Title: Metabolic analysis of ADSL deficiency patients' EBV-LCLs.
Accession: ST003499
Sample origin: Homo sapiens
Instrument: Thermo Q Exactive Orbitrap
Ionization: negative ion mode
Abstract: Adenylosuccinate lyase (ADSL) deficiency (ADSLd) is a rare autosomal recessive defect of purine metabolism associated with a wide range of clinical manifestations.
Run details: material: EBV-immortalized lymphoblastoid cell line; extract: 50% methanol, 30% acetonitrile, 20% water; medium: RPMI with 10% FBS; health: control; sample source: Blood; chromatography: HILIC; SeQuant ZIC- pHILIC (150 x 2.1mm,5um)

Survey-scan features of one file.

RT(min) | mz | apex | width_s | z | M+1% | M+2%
6.63 | 504.631 | 6.4e4 | 20 | - | - | -
6.63 | 479.889 | 6.4e4 | 6 | - | - | -
6.63 | 218.067 | 6.4e4 | 19 | - | - | -
6.63 | 177.034 | 6.1e4 | 14 | - | - | -
6.65 | 268.801 | 4.9e5 | 38 | - | - | -
6.65 | 266.804 | 3.4e5 | 36 | - | - | -
6.65 | 326.760 | 2.1e5 | 34 | - | - | -
6.65 | 384.719 | 1.1e5 | 34 | - | - | -
6.65 | 122.033 | 1.0e5 | 9 | - | - | -
6.65 | 330.754 | 9.9e4 | 26 | - | - | -
6.65 | 191.020 | 9.0e4 | 20 | - | - | -
6.65 | 100.004 | 8.7e4 | 6 | - | - | -
6.65 | 333.112 | 8.0e4 | 21 | - | - | -
6.65 | 281.129 | 6.0e4 | 16 | - | - | -
6.67 | 188.093 | 4.7e5 | 33 | - | - | -
6.67 | 152.872 | 3.2e5 | 33 | - | - | -
6.67 | 275.099 | 2.6e5 | 35 | - | - | -
6.67 | 135.034 | 2.0e5 | 29 | - | - | -
6.67 | 272.795 | 1.2e5 | 38 | - | - | -
6.67 | 226.049 | 9.4e4 | 38 | - | - | -
6.67 | 442.677 | 9.3e4 | 24 | - | - | -
6.67 | 423.928 | 6.3e4 | 16 | - | - | -
6.67 | 98.963 | 6.1e4 | 14 | - | - | -
6.70 | 138.860 | 3.0e5 | 49 | - | - | -
6.70 | 85.004 | 1.7e5 | 224 | - | - | -
6.70 | 135.013 | 1.1e5 | 13 | - | - | -
6.70 | 316.981 | 1.1e5 | 20 | - | - | -
6.70 | 150.033 | 6.4e4 | 15 | - | - | -
6.70 | 123.009 | 6.1e4 | 13 | - | - | -
6.72 | 135.047 | 1.1e5 | 9 | - | - | -
6.72 | 135.015 | 1.1e5 | 15 | - | - | -
6.72 | 194.997 | 8.5e4 | 26 | - | - | -
6.72 | 220.083 | 7.9e4 | 18 | - | - | -
6.72 | 243.088 | 7.6e4 | 31 | - | - | -
6.72 | 80.975 | 7.5e4 | 23 | - | - | -
6.72 | 244.119 | 7.3e4 | 34 | - | - | -
6.74 | 154.869 | 2.4e5 | 34 | - | - | -
6.74 | 99.926 | 1.4e5 | 26 | - | - | -
6.74 | 100.971 | 9.4e4 | 21 | - | - | -
6.76 | 130.957 | 7.0e5 | 14 | - | - | -
6.76 | 75.009 | 2.6e5 | 193 | - | - | -
6.76 | 98.974 | 2.3e5 | 13 | - | - | -
6.76 | 229.049 | 6.4e4 | 9 | - | - | -
6.76 | 190.072 | 6.2e4 | 19 | - | - | -
6.76 | 257.063 | 6.0e4 | 8 | - | - | -
6.76 | 159.103 | 5.9e4 | 23 | - | - | -
6.78 | 273.102 | 7.7e5 | 34 | 1 | 13 | -
6.78 | 239.004 | 1.8e5 | 23 | - | - | -
6.78 | 185.022 | 1.4e5 | 26 | - | - | -
6.78 | 560.591 | 8.3e4 | 15 | - | - | -
6.80 | 328.757 | 2.0e5 | 33 | - | - | -
6.80 | 96.973 | 1.9e5 | 21 | - | - | -
6.80 | 132.030 | 1.8e5 | 19 | - | - | -
6.80 | 329.153 | 1.1e5 | 26 | - | - | -
6.80 | 502.633 | 9.7e4 | 13 | - | - | -
6.80 | 444.675 | 9.1e4 | 33 | - | - | -
6.80 | 328.169 | 8.4e4 | 14 | - | - | -
6.80 | 388.713 | 7.7e4 | 9 | - | - | -
6.80 | 562.589 | 7.2e4 | 16 | - | - | -
6.80 | 223.109 | 6.8e4 | 25 | - | - | -
6.80 | 228.046 | 5.9e4 | 24 | - | - | -
6.82 | 270.899 | 1.3e5 | 30 | - | - | -
6.82 | 290.906 | 1.1e5 | 15 | - | - | -
6.82 | 238.007 | 6.0e4 | 9 | - | - | -
6.84 | 130.957 | 7.0e5 | 6 | - | - | -
6.84 | 212.929 | 3.7e5 | 15 | - | - | -
6.84 | 268.902 | 2.5e5 | 28 | - | - | -
6.84 | 346.879 | 1.0e5 | 14 | - | - | -
6.84 | 292.892 | 9.2e4 | 6 | - | - | -
6.84 | 500.636 | 5.9e4 | 19 | - | - | -
6.86 | 287.912 | 4.0e5 | 16 | - | - | -
6.86 | 282.085 | 2.2e5 | 19 | 1 | 12 | -
6.86 | 196.065 | 2.0e5 | 24 | - | - | -
6.86 | 233.924 | 1.6e5 | 15 | - | - | -
6.86 | 170.102 | 9.9e4 | 13 | - | - | -
6.86 | 311.912 | 6.8e4 | 9 | - | - | -
6.88 | 318.061 | 3.1e5 | 11 | - | - | -
6.88 | 154.947 | 1.8e5 | 15 | - | - | -
6.88 | 304.016 | 1.5e5 | 34 | - | - | -
6.88 | 336.899 | 1.5e5 | 11 | - | - | -
6.88 | 205.075 | 1.3e5 | 14 | - | - | -
6.88 | 320.059 | 1.1e5 | 10 | - | - | -
6.88 | 234.922 | 1.0e5 | 13 | - | - | -
6.88 | 142.973 | 7.3e4 | 8 | - | - | -
6.88 | 390.886 | 6.9e4 | 9 | - | - | -
6.88 | 174.955 | 5.9e4 | 11 | - | - | -
6.91 | 248.054 | 6.5e5 | 33 | 1 | 8 | -
6.91 | 96.922 | 6.2e5 | 21 | - | - | -
6.91 | 364.890 | 3.7e5 | 15 | 1 | 21 | 43
6.91 | 152.884 | 3.5e5 | 35 | - | - | -
6.91 | 312.909 | 3.2e5 | 14 | 1 | 24 | 42
6.91 | 253.087 | 3.0e5 | 60 | - | - | -
6.91 | 174.947 | 3.0e5 | 10 | - | - | -
6.91 | 210.842 | 2.2e5 | 38 | - | - | -
6.91 | 289.909 | 1.7e5 | 16 | - | - | -
6.91 | 130.889 | 1.4e5 | 10 | - | - | -
6.91 | 310.903 | 1.1e5 | 14 | - | - | -
6.91 | 252.942 | 1.1e5 | 11 | - | - | -
6.91 | 212.936 | 8.8e4 | 19 | - | - | -
6.91 | 134.943 | 7.0e4 | 10 | - | - | -
6.91 | 276.932 | 6.6e4 | 7 | - | - | -
6.91 | 347.138 | 6.5e4 | 5 | - | - | -
6.91 | 207.072 | 6.0e4 | 9 | - | - | -
6.93 | 132.946 | 2.1e5 | 13 | - | - | -
6.93 | 128.892 | 1.1e5 | 9 | - | - | -
6.93 | 198.954 | 1.0e5 | 13 | - | - | -
6.93 | 88.004 | 8.8e4 | 65 | - | - | -
6.95 | 87.009 | 4.2e5 | 21 | - | - | -
6.95 | 150.887 | 3.2e5 | 36 | - | - | -
6.95 | 330.919 | 3.2e5 | 13 | 1 | 24 | 40
6.95 | 197.093 | 1.5e5 | 19 | - | - | -
6.95 | 154.881 | 1.5e5 | 35 | - | - | -
6.95 | 96.960 | 1.5e5 | 6 | - | - | -
6.95 | 406.903 | 1.2e5 | 11 | - | - | -
6.95 | 102.020 | 9.7e4 | 26 | - | - | -
6.97 | 306.013 | 1.3e5 | 38 | - | - | -
6.97 | 361.975 | 1.0e5 | 35 | - | - | -
6.97 | 156.078 | 8.4e4 | 24 | - | - | -
6.97 | 258.921 | 8.2e4 | 11 | - | - | -
6.99 | 111.020 | 5.3e5 | 8 | - | - | -
6.99 | 98.974 | 2.1e5 | 13 | - | - | -
6.99 | 112.041 | 2.0e5 | 223 | - | - | -
6.99 | 361.008 | 1.1e5 | 8 | - | - | -
6.99 | 108.902 | 9.7e4 | 19 | - | - | -
6.99 | 178.054 | 9.5e4 | 24 | - | - | -
6.99 | 139.015 | 9.3e4 | 10 | - | - | -
6.99 | 198.023 | 8.7e4 | 40 | - | - | -
6.99 | 119.947 | 8.5e4 | 10 | - | - | -
6.99 | 172.062 | 8.1e4 | 21 | - | - | -
6.99 | 96.980 | 7.7e4 | 8 | - | - | -
6.99 | 156.043 | 7.2e4 | 9 | - | - | -
7.01 | 245.043 | 3.8e5 | 15 | - | - | -
7.01 | 74.962 | 3.5e5 | 46 | - | - | -
7.01 | 142.051 | 3.1e5 | 84 | - | - | -
7.01 | 153.869 | 2.7e5 | 5 | - | - | -
7.01 | 172.842 | 2.3e5 | 6 | - | - | -
7.01 | 118.952 | 2.1e5 | 45 | - | - | -
7.01 | 146.046 | 1.9e5 | 5 | - | - | -
7.01 | 76.959 | 1.6e5 | 44 | - | - | -
7.01 | 283.030 | 1.5e5 | 11 | - | - | -
7.01 | 155.866 | 1.2e5 | 9 | - | - | -
7.01 | 247.061 | 1.2e5 | 34 | - | - | -
7.01 | 144.030 | 1.0e5 | 6 | - | - | -
7.01 | 190.016 | 9.7e4 | 125 | - | - | -
7.01 | 226.049 | 8.2e4 | 13 | - | - | -
7.01 | 108.938 | 7.9e4 | 10 | - | - | -
7.01 | 283.069 | 6.4e4 | 21 | - | - | -
7.01 | 156.866 | 6.4e4 | 8 | - | - | -
7.03 | 174.829 | 6.3e5 | 10 | - | - | -
7.03 | 115.040 | 4.8e5 | 31 | - | - | -
7.03 | 141.067 | 2.9e5 | 67 | - | - | -
7.03 | 162.041 | 1.9e5 | 9 | - | - | -
7.03 | 158.082 | 1.1e5 | 39 | - | - | -
7.03 | 172.142 | 1.1e5 | 190 | - | - | -
7.03 | 189.077 | 1.0e5 | 10 | - | - | -
7.03 | 154.037 | 1.0e5 | 5 | - | - | -
7.03 | 247.040 | 9.5e4 | 13 | - | - | -
7.03 | 226.109 | 8.4e4 | 48 | - | - | -
7.03 | 254.882 | 8.3e4 | 11 | - | - | -
7.03 | 254.080 | 6.6e4 | 6 | - | - | -
7.05 | 103.999 | 6.0e5 | 153 | - | - | -
7.05 | 176.826 | 2.8e5 | 9 | - | - | -
7.05 | 252.884 | 1.3e5 | 8 | - | - | -
7.07 | 173.829 | 6.4e5 | 10 | - | - | -
7.07 | 198.892 | 9.7e4 | 6 | - | - | -
7.07 | 214.783 | 9.6e4 | 9 | - | - | -
7.07 | 200.890 | 9.1e4 | 5 | - | - | -
7.07 | 224.013 | 8.9e4 | 10 | - | - | -
7.07 | 216.781 | 7.1e4 | 10 | - | - | -
7.07 | 158.944 | 6.5e4 | 15 | - | - | -
7.07 | 175.826 | 6.2e4 | 6 | - | - | -
7.09 | 129.056 | 5.0e5 | 297 | - | - | -
7.09 | 213.186 | 9.8e4 | 151 | - | - | -
7.09 | 168.078 | 8.0e4 | 21 | - | - | -
7.09 | 178.843 | 6.9e4 | 9 | - | - | -
7.11 | 111.020 | 6.1e5 | 8 | - | - | -
7.11 | 116.929 | 2.6e5 | 8 | - | - | -
7.11 | 120.067 | 1.9e5 | 6 | - | - | -
7.11 | 180.926 | 1.5e5 | 10 | - | - | -
7.11 | 213.784 | 1.3e5 | 5 | - | - | -
7.11 | 219.186 | 1.1e5 | 25 | - | - | -
7.11 | 246.898 | 1.1e5 | 8 | - | - | -
7.11 | 215.782 | 7.8e4 | 6 | - | - | -
7.14 | 76.970 | 3.1e5 | 23 | - | - | -
7.14 | 71.014 | 1.4e5 | 8 | - | - | -
7.16 | 243.062 | 7.3e4 | 15 | - | - | -
7.16 | 253.217 | 6.3e4 | 82 | - | - | -
7.18 | 114.936 | 7.8e4 | 11 | - | - | -
7.20 | 164.072 | 6.0e4 | 25 | - | - | -
7.22 | 80.012 | 3.6e5 | 20 | - | - | -
7.22 | 187.109 | 7.5e4 | 20 | - | - | -
7.22 | 289.057 | 7.2e4 | 18 | - | - | -
7.22 | 149.061 | 6.7e4 | 38 | - | - | -
7.24 | 125.900 | 4.4e5 | 11 | - | - | -
7.24 | 223.798 | 1.6e5 | 30 | - | - | -
7.24 | 221.800 | 1.4e5 | 29 | - | - | -
7.24 | 139.985 | 7.1e4 | 15 | - | - | -
7.26 | 130.087 | 5.2e5 | 209 | 1 | 8 | -
7.26 | 113.025 | 3.7e5 | 29 | - | - | -
7.26 | 153.017 | 8.4e4 | 20 | - | - | -
7.26 | 225.796 | 6.8e4 | 71 | - | - | -
7.28 | 102.056 | 6.4e5 | 18 | - | - | -
7.30 | 242.052 | 7.3e5 | 24 | 1 | 8 | -
7.30 | 260.980 | 6.9e5 | 28 | 1 | 7 | -
7.30 | 78.919 | 1.9e5 | 16 | - | - | -
7.30 | 219.186 | 1.1e5 | 16 | - | - | -
7.30 | 163.040 | 7.2e4 | 16 | - | - | -
7.32 | 258.982 | 7.5e5 | 25 | - | - | -
7.32 | 202.049 | 4.8e5 | 19 | 1 | 12 | -
7.32 | 101.024 | 4.8e5 | 26 | - | - | -
7.32 | 360.131 | 3.5e5 | 15 | - | - | -
7.32 | 308.013 | 2.0e5 | 19 | - | - | -
7.32 | 349.162 | 1.2e5 | 24 | - | - | -
7.32 | 205.160 | 1.0e5 | 120 | - | - | -
7.32 | 249.171 | 8.3e4 | 127 | - | - | -
7.32 | 405.105 | 6.6e4 | 9 | - | - | -
7.32 | 383.123 | 6.2e4 | 4 | - | - | -
7.34 | 71.014 | 2.4e5 | 21 | - | - | -
7.34 | 242.042 | 2.2e5 | 19 | - | - | -
7.34 | 417.190 | 1.5e5 | 20 | 1 | 22 | -
7.34 | 348.006 | 1.1e5 | 19 | - | - | -
7.34 | 130.095 | 7.9e4 | 114 | - | - | -
7.34 | 413.978 | 7.2e4 | 20 | - | - | -
7.37 | 96.977 | 3.1e5 | 29 | - | - | -
7.37 | 92.026 | 6.7e4 | 67 | - | - | -
7.39 | 125.900 | 4.0e5 | 28 | - | - | -
7.39 | 110.000 | 1.4e5 | 77 | - | - | -
7.39 | 111.045 | 7.6e4 | 132 | - | - | -
7.41 | 315.094 | 1.5e5 | 28 | - | - | -
7.41 | 354.033 | 6.1e4 | 18 | - | - | -
7.45 | 85.030 | 4.3e5 | 130 | - | - | -
7.47 | 102.056 | 6.7e5 | 8 | - | - | -
7.47 | 114.936 | 9.2e4 | 16 | - | - | -
7.49 | 227.079 | 1.5e5 | 19 | - | - | -
7.49 | 219.186 | 1.1e5 | 21 | - | - | -
7.49 | 108.022 | 7.6e4 | 86 | - | - | -
7.51 | 76.970 | 3.6e5 | 39 | - | - | -
7.51 | 211.002 | 3.3e5 | 18 | - | - | -
7.51 | 132.929 | 6.4e4 | 63 | - | - | -
7.53 | 98.025 | 4.5e5 | 78 | - | - | -
7.53 | 123.057 | 1.3e5 | 156 | - | - | -
7.53 | 83.014 | 6.8e4 | 26 | - | - | -
7.53 | 118.005 | 6.7e4 | 95 | - | - | -
7.53 | 252.109 | 6.2e4 | 21 | - | - | -
7.55 | 222.098 | 2.3e5 | 24 | - | - | -
7.55 | 114.936 | 1.1e5 | 15 | - | - | -
7.58 | 80.012 | 3.9e5 | 50 | - | - | -
7.58 | 130.931 | 1.2e5 | 103 | - | - | -
7.60 | 216.831 | 9.5e4 | 120 | - | - | -
7.60 | 203.093 | 7.1e4 | 59 | - | - | -
7.62 | 284.983 | 6.6e4 | 18 | - | - | -
7.64 | 97.004 | 1.3e5 | 15 | - | - | -
7.64 | 179.019 | 7.7e4 | 18 | - | - | -
7.66 | 73.030 | 4.8e5 | 43 | - | - | -
7.66 | 80.917 | 2.7e5 | 42 | - | - | -
7.66 | 149.046 | 1.3e5 | 34 | - | - | -
7.66 | 152.072 | 8.3e4 | 122 | - | - | -
7.66 | 97.030 | 7.4e4 | 63 | - | - | -
7.70 | 96.977 | 3.6e5 | 28 | - | - | -
7.70 | 122.968 | 1.8e5 | 120 | - | - | -
7.70 | 134.973 | 7.3e4 | 98 | - | - | -
7.72 | 277.087 | 7.7e4 | 21 | - | - | -
7.72 | 165.005 | 7.2e4 | 18 | - | - | -
7.79 | 219.143 | 6.6e4 | 30 | - | - | -
7.81 | 84.009 | 7.8e5 | 39 | 1 | 5 | -
7.81 | 253.093 | 6.0e4 | 33 | - | - | -
7.83 | 115.040 | 4.8e5 | 49 | - | - | -
7.83 | 125.900 | 3.9e5 | 18 | - | - | -
7.87 | 131.035 | 2.1e5 | 92 | - | - | -
7.87 | 219.186 | 1.1e5 | 9 | - | - | -
7.87 | 204.913 | 6.5e4 | 57 | - | - | -
7.89 | 87.009 | 3.3e5 | 97 | - | - | -
7.89 | 146.966 | 2.3e5 | 30 | - | - | -
7.91 | 206.950 | 1.4e5 | 107 | - | - | -
7.93 | 84.009 | 7.8e5 | 4 | - | - | -
7.93 | 125.900 | 3.8e5 | 18 | - | - | -
7.93 | 96.977 | 3.2e5 | 6 | - | - | -
7.93 | 142.051 | 1.8e5 | 11 | - | - | -
7.95 | 174.955 | 2.5e5 | 97 | - | - | -
7.95 | 214.833 | 2.1e5 | 183 | - | - | -
7.95 | 126.905 | 1.5e5 | 97 | - | - | -
7.95 | 253.087 | 1.4e5 | 23 | - | - | -
7.95 | 272.883 | 1.3e5 | 92 | - | - | -
7.98 | 78.919 | 2.5e5 | 49 | - | - | -
8.00 | 73.030 | 4.6e5 | 9 | - | - | -
8.00 | 248.021 | 7.0e4 | 23 | - | - | -
8.00 | 94.993 | 6.6e4 | 23 | - | - | -
8.00 | 309.996 | 6.0e4 | 23 | - | - | -
8.02 | 76.970 | 3.4e5 | 9 | - | - | -
8.02 | 338.004 | 1.2e5 | 18 | - | - | -
8.02 | 204.031 | 1.0e5 | 20 | - | - | -
8.04 | 96.977 | 3.4e5 | 20 | - | - | -
8.04 | 166.034 | 9.3e4 | 18 | - | - | -
8.06 | 80.917 | 2.7e5 | 20 | - | - | -
8.06 | 219.186 | 1.1e5 | 16 | - | - | -
8.06 | 116.960 | 7.2e4 | 33 | - | - | -
8.06 | 117.929 | 7.2e4 | 95 | - | - | -
8.06 | 375.968 | 6.9e4 | 16 | - | - | -
8.08 | 116.929 | 5.5e5 | 101 | - | - | -
8.08 | 351.178 | 1.2e5 | 35 | - | - | -
8.10 | 346.118 | 2.8e5 | 16 | 1 | 18 | -
8.10 | 419.204 | 1.2e5 | 32 | - | - | -
8.10 | 197.082 | 6.3e4 | 77 | - | - | -
8.12 | 244.068 | 4.9e5 | 34 | - | - | -
8.12 | 95.976 | 2.1e5 | 16 | - | - | -
8.12 | 203.053 | 1.4e5 | 24 | - | - | -
8.12 | 219.164 | 1.2e5 | 40 | - | - | -
8.12 | 223.028 | 1.0e5 | 112 | - | - | -
8.14 | 73.030 | 4.8e5 | 9 | - | - | -
8.14 | 195.906 | 1.2e5 | 98 | - | - | -
8.14 | 381.204 | 7.0e4 | 95 | - | - | -
8.16 | 80.917 | 3.0e5 | 6 | - | - | -
8.16 | 199.007 | 1.1e5 | 124 | - | - | -
8.16 | 243.046 | 6.2e4 | 27 | - | - | -
8.21 | 260.998 | 4.9e5 | 33 | 1 | 10 | 103
8.21 | 78.919 | 2.6e5 | 5 | - | - | -
8.23 | 80.012 | 3.7e5 | 13 | - | - | -
8.23 | 76.970 | 3.3e5 | 16 | - | - | -
8.25 | 73.030 | 4.4e5 | 5 | - | - | -
8.25 | 313.931 | 1.0e5 | 88 | - | - | -
8.25 | 199.098 | 9.6e4 | 120 | - | - | -
8.25 | 289.007 | 8.1e4 | 19 | - | - | -
8.27 | 219.186 | 1.1e5 | 9 | - | - | -
8.29 | 267.025 | 1.9e5 | 19 | - | - | -
8.29 | 134.895 | 1.2e5 | 11 | - | - | -
8.29 | 109.030 | 7.0e4 | 130 | - | - | -
8.29 | 329.000 | 6.2e4 | 11 | - | - | -
8.35 | 73.030 | 4.3e5 | 10 | - | - | -
8.35 | 78.919 | 2.6e5 | 9 | - | - | -
8.35 | 784.152 | 1.4e5 | 19 | 1 | 41 | -
8.35 | 219.186 | 1.1e5 | 24 | - | - | -
8.35 | 219.210 | 6.2e4 | 39 | - | - | -
8.38 | 173.093 | 5.7e5 | 19 | 1 | 7 | -
8.38 | 125.900 | 3.6e5 | 18 | - | - | -
8.38 | 212.835 | 2.0e5 | 180 | - | - | -
8.40 | 115.040 | 4.4e5 | 8 | - | - | -
8.40 | 142.051 | 2.3e5 | 28 | - | - | -
8.40 | 235.954 | 2.0e5 | 96 | - | - | -
8.40 | 140.919 | 1.5e5 | 105 | - | - | -
8.40 | 240.144 | 1.1e5 | 139 | - | - | -
8.42 | 80.917 | 3.0e5 | 15 | - | - | -
8.42 | 142.917 | 1.5e5 | 104 | - | - | -
8.44 | 173.082 | 1.6e5 | 32 | - | - | -
8.44 | 155.035 | 6.4e4 | 100 | - | - | -
8.46 | 168.050 | 2.0e5 | 184 | - | - | -
8.48 | 194.906 | 7.0e5 | 102 | - | - | -
8.48 | 173.957 | 3.6e5 | 98 | - | - | -
8.48 | 254.882 | 1.6e5 | 90 | - | - | -
8.48 | 252.884 | 1.3e5 | 91 | - | - | -
8.50 | 129.092 | 6.8e5 | 71 | - | - | -
8.50 | 76.970 | 3.4e5 | 15 | - | - | -
8.50 | 191.068 | 8.1e4 | 15 | - | - | -
8.52 | 228.932 | 5.0e5 | 95 | - | - | -
8.52 | 294.904 | 2.1e5 | 86 | - | - | -
8.52 | 400.868 | 1.2e5 | 86 | - | - | -
8.52 | 312.915 | 1.1e5 | 80 | - | - | -
8.54 | 180.813 | 2.5e5 | 49 | - | - | -
8.54 | 377.983 | 9.0e4 | 49 | - | - | -
8.54 | 219.142 | 7.6e4 | 8 | - | - | -
8.56 | 162.960 | 5.1e5 | 109 | - | - | -
8.56 | 206.047 | 1.8e5 | 119 | - | - | -
8.56 | 272.922 | 6.3e4 | 28 | - | - | -
8.59 | 73.030 | 5.2e5 | 20 | - | - | -
8.59 | 78.919 | 2.6e5 | 6 | - | - | -
8.59 | 166.957 | 1.6e5 | 125 | - | - | -
8.59 | 250.037 | 1.3e5 | 106 | - | - | -
8.59 | 312.012 | 1.3e5 | 76 | - | - | -
8.59 | 140.978 | 1.1e5 | 115 | - | - | -
8.59 | 268.925 | 7.5e4 | 56 | - | - | -
8.59 | 315.058 | 7.4e4 | 39 | - | - | -
8.61 | 232.925 | 5.5e5 | 92 | - | - | -
8.61 | 125.900 | 3.7e5 | 25 | - | - | -
8.61 | 184.968 | 2.8e5 | 124 | - | - | -
8.61 | 310.902 | 7.9e4 | 57 | - | - | -
8.61 | 204.099 | 7.6e4 | 18 | - | - | -
8.63 | 154.947 | 5.0e5 | 91 | - | - | -
8.63 | 96.978 | 3.7e5 | 19 | - | - | -
8.63 | 176.817 | 2.8e5 | 52 | - | - | -
8.63 | 188.939 | 2.2e5 | 107 | - | - | -
8.63 | 222.765 | 1.6e5 | 44 | - | - | -
8.63 | 170.082 | 1.2e5 | 208 | - | - | -
8.63 | 233.924 | 1.0e5 | 35 | - | - | -
8.63 | 114.902 | 7.5e4 | 71 | - | - | -
8.63 | 174.962 | 7.3e4 | 28 | - | - | -
8.65 | 319.004 | 7.5e4 | 25 | - | - | -
8.67 | 95.980 | 5.1e5 | 130 | - | - | -
8.67 | 334.897 | 2.0e5 | 81 | - | - | -
8.67 | 178.072 | 1.8e5 | 20 | - | - | -
8.67 | 131.046 | 1.3e5 | 23 | - | - | -
8.67 | 191.020 | 9.9e4 | 20 | - | - | -
8.67 | 321.002 | 7.1e4 | 20 | - | - | -
8.69 | 219.187 | 1.3e5 | 27 | - | - | -
8.69 | 224.763 | 1.2e5 | 38 | - | - | -
8.69 | 290.030 | 8.7e4 | 77 | - | - | -
8.69 | 244.906 | 7.0e4 | 73 | - | - | -
8.71 | 178.815 | 4.5e5 | 54 | - | - | -
8.71 | 156.943 | 8.4e4 | 64 | - | - | -
8.71 | 140.035 | 6.7e4 | 115 | - | - | -
8.73 | 80.012 | 4.0e5 | 25 | - | - | -
8.73 | 78.919 | 2.4e5 | 5 | - | - | -
